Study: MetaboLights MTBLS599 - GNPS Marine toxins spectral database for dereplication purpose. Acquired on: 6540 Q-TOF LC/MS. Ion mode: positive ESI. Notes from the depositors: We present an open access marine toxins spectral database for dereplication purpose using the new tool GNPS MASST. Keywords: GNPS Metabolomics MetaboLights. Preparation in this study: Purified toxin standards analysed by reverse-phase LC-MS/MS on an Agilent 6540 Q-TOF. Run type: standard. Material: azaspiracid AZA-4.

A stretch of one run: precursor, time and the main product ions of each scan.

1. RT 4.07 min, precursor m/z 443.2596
strong (>30%): 119.085 107.085
medium (5-30%): 135.080 120.088 91.054 89.059 88.075 83.049 73.028 70.065 69.033 62.929
weak (<5%): 133.086 108.088 105.069 93.069 87.044 85.028 81.069 79.054 77.038 71.085 71.049 69.069 67.054 65.038 64.927 60.081

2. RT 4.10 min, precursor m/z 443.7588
strong (>30%): 119.085 107.085 89.059 70.065
medium (5-30%): 135.115 135.079 133.086 120.087 105.069 95.085 93.069 91.054 88.075 87.044 83.085 83.049 81.069 79.054 77.038 73.028 71.085 71.049 69.070 69.034 67.054 65.038 64.927 62.929

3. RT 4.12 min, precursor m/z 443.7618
strong (>30%): 119.085 89.060 88.075 70.065 62.929
medium (5-30%): 135.116 133.086 123.080 107.085 105.068 102.067 99.044 95.084 93.069 91.053 87.044 83.049 81.069 80.053 79.054 77.038 73.064 73.028 71.085 71.048 69.070 67.054 64.927

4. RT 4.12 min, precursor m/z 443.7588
strong (>30%): 89.059 88.075 70.065 62.928
medium (5-30%): 135.116 133.085 123.080 121.100 119.085 109.101 107.085 105.069 95.084 93.069 91.054 87.044 81.069 80.053 79.054 77.038 73.028 71.085 71.049 69.069 69.033 67.054 65.038 64.926

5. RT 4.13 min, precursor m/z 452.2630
strong (>30%): 119.085 89.059 88.075 77.038 73.028 70.065 67.054 62.928
medium (5-30%): 135.117 133.085 123.080 109.100 107.085 105.070 102.091 102.068 95.084 93.069 91.054 87.043 83.085 81.069 79.053 71.084 71.048 69.070 65.038 64.926

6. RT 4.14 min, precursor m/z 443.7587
strong (>30%): 89.059 88.075 77.038 73.028 70.065 67.053 62.929
medium (5-30%): 135.115 133.085 123.080 119.084 115.052 107.085 105.070 95.085 93.069 91.054 87.043 83.085 83.049 81.069 80.053 79.054 71.085 71.049 69.069 65.038 64.927

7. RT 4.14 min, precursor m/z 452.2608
strong (>30%): 89.060 88.075 77.038 70.065 67.054 62.928
medium (5-30%): 135.116 133.086 123.079 121.101 119.085 107.084 105.069 95.084 93.069 91.054 87.044 83.085 81.069 80.053 79.054 73.064 73.028 71.085 71.048 69.069 65.038 64.927

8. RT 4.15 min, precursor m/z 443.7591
strong (>30%): 89.059 88.075 79.054 77.038 73.028 70.065 69.070 67.053 62.928
medium (5-30%): 135.116 133.086 123.081 121.100 119.085 107.084 105.069 95.085 93.070 91.054 87.044 83.085 81.069 80.053 71.085 71.049 65.039 64.927 60.081

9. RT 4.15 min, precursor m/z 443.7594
strong (>30%): 91.054 89.059 88.075 87.044 81.069 79.054 77.038 73.028 70.065 67.054 62.929
medium (5-30%): 135.116 133.086 123.080 119.084 109.100 107.085 105.069 95.085 93.070 83.085 80.053 73.065 71.085 71.049 69.070 65.038 64.927

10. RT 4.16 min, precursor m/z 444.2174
strong (>30%): 89.051 88.067 87.035 77.031 70.058 69.063 67.047 62.922
medium (5-30%): 135.103 133.073 121.088 119.074 109.089 107.075 105.059 102.058 95.076 93.060 91.044 83.077 81.061 80.045 79.046 73.022 71.078 71.042 65.032 64.920

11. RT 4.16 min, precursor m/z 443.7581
strong (>30%): 89.059 87.044 81.069 77.038 73.028 70.065 67.054 62.928
medium (5-30%): 159.065 135.115 133.086 119.085 109.101 107.084 105.069 95.085 93.070 91.054 88.075 83.085 80.053 79.054 73.065 71.085 71.048 69.070 65.038 64.927

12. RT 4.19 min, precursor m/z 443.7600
strong (>30%): 133.086 89.059 88.075 73.028 70.065 67.054 62.929
medium (5-30%): 135.116 121.100 119.084 109.100 107.085 105.069 95.085 93.070 91.053 87.044 83.085 81.069 80.053 79.054 77.038 73.065 71.085 71.049 69.069 65.039 64.926

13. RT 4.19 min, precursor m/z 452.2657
strong (>30%): 89.059 88.075 87.044 77.038 73.028 70.065 69.070 67.054 62.929
medium (5-30%): 135.116 133.086 121.101 119.084 109.100 107.086 105.069 102.068 95.086 93.069 91.054 83.085 81.070 80.053 79.054 73.064 71.084 71.049 64.927

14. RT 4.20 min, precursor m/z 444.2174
strong (>30%): 89.050 87.035 73.021 70.058 67.047 62.922
medium (5-30%): 135.102 133.072 121.088 119.073 107.074 105.059 102.058 95.075 93.059 91.045 88.066 83.077 81.061 80.044 79.046 77.030 73.057 71.079 71.042 69.062 65.032 64.920

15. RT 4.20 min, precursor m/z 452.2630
strong (>30%): 89.059 81.070 73.028 70.065 62.929
medium (5-30%): 135.115 133.086 121.099 119.085 109.100 107.085 105.069 102.067 95.085 93.069 91.054 88.075 87.044 80.052 79.054 77.038 73.065 71.085 71.050 69.070 67.054 65.038 64.927

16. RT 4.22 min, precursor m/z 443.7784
strong (>30%): 89.059 87.043 77.039 73.028 70.065 69.069 67.054 62.929
medium (5-30%): 135.116 133.086 121.100 119.085 109.101 107.085 105.069 95.085 93.069 91.054 88.075 83.085 83.049 81.069 80.053 79.054 73.065 71.085 71.048 64.927

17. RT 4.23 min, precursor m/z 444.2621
strong (>30%): 133.085 89.060 87.043 77.038 73.028 70.065 67.053 62.929
medium (5-30%): 159.066 135.116 121.100 119.085 115.053 107.085 105.069 95.085 93.069 91.054 88.076 83.085 81.069 80.054 79.054 71.085 71.049 69.070 65.038 64.927

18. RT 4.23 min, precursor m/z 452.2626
strong (>30%): 133.085 89.059 87.044 70.065 62.929
medium (5-30%): 135.116 123.080 121.100 119.084 109.100 107.085 105.069 99.043 95.085 93.069 91.054 88.076 83.085 81.070 80.053 79.054 77.038 73.028 71.085 69.069 67.054 65.038 64.927

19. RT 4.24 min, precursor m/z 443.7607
strong (>30%): 89.059 87.044 77.038 70.065 67.054 62.929
medium (5-30%): 159.065 135.116 133.086 121.101 107.085 105.069 102.068 95.085 93.068 91.054 88.075 83.085 81.069 80.052 79.054 73.064 73.028 71.085 71.048 69.070 65.038 64.927

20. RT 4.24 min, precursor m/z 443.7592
strong (>30%): 89.059 87.044 77.038 73.028 70.065 67.054 62.928
medium (5-30%): 135.116 133.085 109.100 107.085 105.069 102.067 97.064 95.085 93.068 91.054 88.075 83.085 81.069 80.054 79.054 73.064 71.085 71.049 69.069 65.038 64.927

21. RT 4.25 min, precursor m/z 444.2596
strong (>30%): 89.059 87.044 77.038 73.028 70.065 67.054 62.929
medium (5-30%): 159.065 135.116 133.086 123.080 119.086 107.085 105.069 95.085 93.069 91.054 88.074 83.085 81.069 80.053 79.054 71.085 71.049 69.069 65.038 64.927 60.080

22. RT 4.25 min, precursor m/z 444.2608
strong (>30%): 133.085 89.059 87.044 73.028 70.065 67.054 62.929
medium (5-30%): 135.116 123.080 121.100 119.085 109.100 107.085 105.069 95.085 93.069 91.054 88.075 83.085 81.069 80.054 79.054 77.038 73.065 71.049 69.069 65.038 64.927

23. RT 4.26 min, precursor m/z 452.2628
strong (>30%): 133.085 91.054 89.059 87.044 77.038 70.065 67.054 62.929
medium (5-30%): 135.116 123.079 121.100 119.085 109.101 107.084 105.069 95.085 93.069 88.075 83.085 81.070 80.053 79.054 73.065 73.028 71.049 69.069 65.038 64.927

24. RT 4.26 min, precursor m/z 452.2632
strong (>30%): 133.086 95.085 91.054 89.059 87.043 81.070 77.038 73.028 70.065 67.054 62.929
medium (5-30%): 135.116 121.100 119.084 109.101 107.084 105.069 102.068 93.069 88.075 83.085 80.054 79.054 71.085 71.049 69.070 65.038 64.927

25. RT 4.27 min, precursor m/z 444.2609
strong (>30%): 91.054 89.059 87.044 77.038 73.029 70.065 69.069 67.054 62.929
medium (5-30%): 159.065 135.116 133.086 121.101 119.085 109.100 107.085 105.069 95.085 93.070 88.076 83.085 81.069 80.054 79.054 71.085 71.049 65.038 64.927

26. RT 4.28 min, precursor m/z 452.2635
strong (>30%): 89.059 77.038 73.028 62.929
medium (5-30%): 159.065 135.116 133.085 121.100 119.084 107.085 105.069 95.085 93.070 91.054 88.075 87.043 83.049 81.069 80.053 79.054 73.065 71.085 71.049 70.065 69.069 67.054 64.926 60.081

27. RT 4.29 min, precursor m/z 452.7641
strong (>30%): 89.059 87.044 70.064 67.054 62.929
medium (5-30%): 362.268 168.138 135.116 133.086 119.084 109.101 107.085 105.069 95.085 93.069 91.054 83.085 81.070 80.053 79.053 77.038 73.065 73.028 71.085 71.049 69.070 64.927 60.080

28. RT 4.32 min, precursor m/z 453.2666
strong (>30%): 362.268 191.070 168.138 133.085 91.054 89.059 87.044 77.038 73.028 70.065 67.054 62.929
medium (5-30%): 448.304 363.272 220.168 135.116 125.060 123.079 121.101 107.085 95.085 93.070 83.085 81.070 79.054 71.085 69.070 64.927

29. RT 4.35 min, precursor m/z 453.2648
strong (>30%): 362.267 191.070 168.138 91.054 89.060 87.044 77.038 67.054 62.929
medium (5-30%): 448.305 363.271 220.169 154.122 135.116 133.086 107.084 95.085 93.069 83.085 81.069 81.033 80.054 79.054 73.028 71.049 70.065 69.070 64.927

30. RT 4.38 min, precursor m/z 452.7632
strong (>30%): 89.059 87.044 77.038 73.028 67.054 62.929
medium (5-30%): 168.138 135.116 133.086 123.081 121.100 119.084 107.085 105.069 102.067 95.085 93.069 91.054 83.085 83.049 81.070 80.053 79.054 71.049 70.065 69.069 65.038 64.927

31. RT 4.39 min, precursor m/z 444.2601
strong (>30%): 89.059 87.043 77.038 67.054 62.929
medium (5-30%): 133.086 121.101 109.101 107.085 106.065 105.069 99.043 95.085 93.069 91.054 83.085 81.069 80.053 79.054 73.065 73.028 71.086 71.049 70.065 69.070 65.038 64.927 60.081

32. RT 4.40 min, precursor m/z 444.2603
strong (>30%): 133.085 89.059 87.044 67.054 62.928
medium (5-30%): 123.080 119.085 115.053 109.101 107.084 105.070 97.064 95.085 93.069 91.054 88.075 83.085 81.070 80.055 79.054 77.038 73.065 73.028 70.065 69.070 65.038 64.927 60.080

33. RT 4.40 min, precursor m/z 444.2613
strong (>30%): 133.085 89.059 87.044 77.038 73.028 69.069 62.929
medium (5-30%): 159.065 123.081 119.085 113.059 109.100 107.085 105.069 102.066 95.085 93.069 91.054 88.075 81.069 80.052 79.054 71.085 71.048 70.065 67.054 65.039 64.927

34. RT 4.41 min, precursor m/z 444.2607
strong (>30%): 133.085 91.053 89.059 87.044 81.070 79.054 69.069 67.054 62.929
medium (5-30%): 124.082 119.085 109.100 107.084 105.070 99.044 95.084 93.069 88.075 83.085 80.053 77.038 73.065 73.028 71.049 70.065 65.039 64.926 60.080

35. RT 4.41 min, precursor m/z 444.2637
strong (>30%): 89.059 87.044 77.038 67.054 62.929
medium (5-30%): 133.085 123.080 107.085 105.069 102.069 98.984 95.085 93.069 91.054 88.076 83.085 81.069 80.053 79.054 73.064 73.028 71.085 71.048 70.065 69.070 65.037 64.927 60.081

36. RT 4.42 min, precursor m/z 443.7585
strong (>30%): 133.085 89.059 87.044 77.038 62.929
medium (5-30%): 159.064 135.115 123.079 107.085 105.070 95.085 93.069 91.054 90.976 83.085 81.069 80.053 79.054 73.064 73.028 71.085 71.049 70.065 69.070 67.054 65.039 64.927 60.080

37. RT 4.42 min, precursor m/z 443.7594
strong (>30%): 133.085 89.059 87.043 67.054 62.929
medium (5-30%): 123.080 109.101 107.085 105.069 102.067 99.043 95.085 93.068 91.053 88.075 83.085 81.069 80.053 79.054 77.038 73.064 73.028 71.086 71.049 70.065 69.069 65.039 64.927

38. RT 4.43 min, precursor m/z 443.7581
strong (>30%): 89.059 87.044 81.069 77.038 73.028 67.054 62.929
medium (5-30%): 133.086 123.079 119.084 109.101 107.086 105.069 102.067 95.085 93.069 91.054 88.076 80.054 79.054 73.064 71.085 71.049 70.065 69.069 68.052 65.038 64.927

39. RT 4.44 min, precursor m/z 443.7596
strong (>30%): 133.085 89.059 87.043 81.069 77.038 67.054 62.929
medium (5-30%): 123.081 109.100 109.065 107.084 105.069 99.044 95.085 93.069 91.054 83.085 80.054 79.054 73.065 73.028 71.085 71.049 70.065 69.069 65.038 64.927 60.080

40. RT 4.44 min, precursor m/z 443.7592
strong (>30%): 91.054 89.059 87.044 81.069 77.038 73.028 67.053 62.929
medium (5-30%): 159.065 133.087 124.081 119.084 109.100 107.084 105.069 95.084 93.069 83.049 80.053 79.054 73.064 71.085 71.049 70.064 69.070 65.038 64.927 60.081

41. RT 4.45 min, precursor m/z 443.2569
strong (>30%): 89.059 87.044 67.054 62.929
medium (5-30%): 133.086 119.085 109.100 107.084 105.069 99.044 95.084 93.069 91.054 83.085 83.049 81.069 80.053 79.054 77.038 73.065 73.028 71.086 71.049 70.065 69.070 65.038 64.927 60.080

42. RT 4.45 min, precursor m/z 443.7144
strong (>30%): 91.045 89.051 67.047 62.923
medium (5-30%): 159.049 133.074 123.067 119.073 109.090 107.074 105.060 95.076 93.060 88.067 87.035 83.077 81.061 80.045 79.046 77.031 73.021 71.078 71.042 70.059 69.063 65.032 64.921 60.074

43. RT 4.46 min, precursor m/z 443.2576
strong (>30%): 91.054 89.059 87.044 81.069 77.038 73.028 70.065 69.070 67.054 62.929
medium (5-30%): 159.065 133.085 123.080 121.101 109.100 107.084 105.069 95.084 93.069 88.075 83.086 80.054 79.053 73.065 71.086 71.049 65.038 64.927

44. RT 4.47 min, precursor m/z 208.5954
strong (>30%): 133.086 89.059 87.044 81.069 77.038 73.028 69.069 67.054 62.929
medium (5-30%): 123.080 121.100 109.101 107.085 105.069 102.066 99.045 95.085 93.069 91.054 88.075 83.085 80.053 79.054 73.065 71.085 70.065 64.927 60.080

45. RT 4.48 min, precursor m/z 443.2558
strong (>30%): 91.054 89.059 87.043 81.070 79.054 77.038 69.070 67.054 62.929
medium (5-30%): 159.064 133.085 123.080 119.085 109.100 107.085 105.069 95.085 93.069 83.049 80.054 73.065 73.028 71.085 71.049 70.065 65.039 64.927 60.080

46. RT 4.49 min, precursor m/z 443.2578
strong (>30%): 133.085 95.085 91.054 89.059 87.043 81.069 79.054 77.038 73.028 70.065 69.069 67.054 62.929
medium (5-30%): 123.080 113.059 109.101 107.085 105.069 99.043 93.070 88.076 83.085 80.053 71.085 71.049 65.038 64.927 60.080

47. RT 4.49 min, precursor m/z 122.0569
strong (>30%): 89.060 87.043 81.069 77.038 73.028 70.065 67.054 64.927 62.928
medium (5-30%): 119.085 109.101 107.085 105.069 102.067 99.043 97.065 95.085 93.069 91.054 88.075 83.085 80.054 79.054 71.085 71.049 69.069 65.038 60.080

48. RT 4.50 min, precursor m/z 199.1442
strong (>30%): 89.059 87.043 81.070 77.038 70.065 69.069 67.054 62.929
medium (5-30%): 133.086 121.100 119.084 109.100 107.085 105.069 99.043 98.983 97.064 95.085 93.070 91.053 83.085 80.053 79.054 73.028 71.085 71.049 65.038 64.927

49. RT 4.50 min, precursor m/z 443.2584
strong (>30%): 133.085 91.054 89.060 87.043 81.070 79.054 77.038 70.065 69.069 67.054 62.929
medium (5-30%): 123.080 109.100 107.085 105.069 99.043 98.983 95.085 93.069 88.075 83.085 80.053 73.028 71.085 71.049 65.039 64.927 60.081

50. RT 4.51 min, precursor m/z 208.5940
strong (>30%): 133.085 91.054 89.059 87.044 81.070 79.054 77.038 73.028 70.065 69.070 67.054 62.929
medium (5-30%): 123.080 121.100 109.100 107.084 105.069 98.984 97.064 95.085 93.069 88.075 83.085 73.065 71.049 65.038 64.926 60.081

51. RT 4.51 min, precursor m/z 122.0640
strong (>30%): 91.054 89.059 87.044 81.069 79.054 77.039 69.070 67.054 62.929
medium (5-30%): 119.084 115.052 109.101 107.084 105.069 98.984 97.065 95.085 93.070 83.086 80.053 73.065 73.028 71.085 71.049 70.065 65.038 64.927 60.080
